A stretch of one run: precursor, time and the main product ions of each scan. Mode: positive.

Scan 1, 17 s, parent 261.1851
261.1845|999
149.0234|482
205.1242|89
145.1026|45
87.0454|42

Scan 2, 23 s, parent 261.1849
261.1843|999
149.0232|647
205.1239|69
150.0274|51
246.1348|46

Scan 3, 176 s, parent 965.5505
965.5494|999
181.0522|8

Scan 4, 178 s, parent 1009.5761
1009.5754|999

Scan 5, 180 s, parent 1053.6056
1053.6016|999
181.0513|8

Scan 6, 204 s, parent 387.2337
387.2357|999
337.1068|228
167.0701|215
305.0805|195
319.0959|148
351.1226|130
107.0859|127
93.0704|118
95.0497|118
81.0704|113
125.0962|105
339.1226|101
95.0860|98
109.0651|98
306.0857|94
109.1016|94
277.0853|91
107.0495|87
191.0700|86
195.0650|85
181.0497|85
105.0702|85
119.0857|85
135.0804|82
307.0949|81
123.0442|80
137.0598|79
291.1004|79

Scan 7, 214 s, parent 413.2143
413.2147|999
125.0963|116
351.2166|106
107.0859|103
89.0602|84
99.0445|83
197.0785|82
95.0859|72
93.0704|72
81.0705|71
123.0808|65
293.1743|63
95.0497|62
263.1273|60
149.0961|60
109.0654|59
123.0444|57
133.1012|54
209.1165|54
211.0944|54
97.1016|52
83.0861|51
133.0862|51
135.0806|51
183.1037|50
105.0702|50
109.1013|50
147.1171|49

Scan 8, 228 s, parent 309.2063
291.2043|999
109.1014|940
107.0858|868
123.0806|863
127.1119|797
309.2101|787
125.0962|758
99.0444|746
95.0860|716
93.0703|709
121.1013|679
81.0705|656
99.0809|631
205.1221|622
119.0857|593
133.1011|581
109.0650|553
137.0959|548
105.0701|505
293.2156|500
85.0653|497
95.0495|491
149.0960|488
135.0804|484
273.1891|476
163.1118|444
145.1011|408
147.1167|408

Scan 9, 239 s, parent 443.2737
107.0871|999
117.0913|859
125.0962|843
81.0704|709
95.0871|695
93.0704|682
149.0961|676
119.0872|663
99.0456|641
109.1028|626
83.0497|618
123.0807|618
89.0602|605
133.1013|603
145.1031|532
109.0651|525
135.0806|525
95.0496|499
105.0704|493
97.0653|459
121.1013|430
131.0873|392
329.1721|391
227.1308|380
111.0808|378
115.0757|373
159.1190|360
163.1119|358

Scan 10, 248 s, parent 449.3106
149.0962|999
107.0859|938
93.0704|926
119.0858|757
95.0860|756
109.1015|747
105.0703|680
83.0497|676
81.0705|673
125.0962|667
227.1308|645
145.1013|642
415.2325|590
147.1168|571
135.0806|569
133.1012|562
109.0650|536
159.1167|534
131.0856|523
89.0602|520
215.1454|461
163.1116|448
121.1014|447
95.0496|445
197.1325|411
157.1011|409
97.0652|406
173.1348|396

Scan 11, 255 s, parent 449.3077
107.0859|999
121.0398|822
81.0705|801
93.0704|801
105.0703|796
145.1012|763
119.0858|741
133.1013|740
95.0860|738
109.1015|715
125.0962|682
147.1170|672
149.0960|670
433.2669|637
121.1014|568
115.0758|535
135.0805|522
159.1169|507
157.1012|502
109.0652|481
89.0602|477
95.0495|468
123.0806|447
131.0858|433
197.1328|432
449.3057|421
161.0963|413
133.0649|398

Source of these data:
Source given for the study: environmental samples
Mass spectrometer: Q Exactive
Preparation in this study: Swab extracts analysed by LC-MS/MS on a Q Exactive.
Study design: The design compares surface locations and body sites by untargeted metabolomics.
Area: driver
Material: car surface swab
Dataset: MS Human habitat Group 3
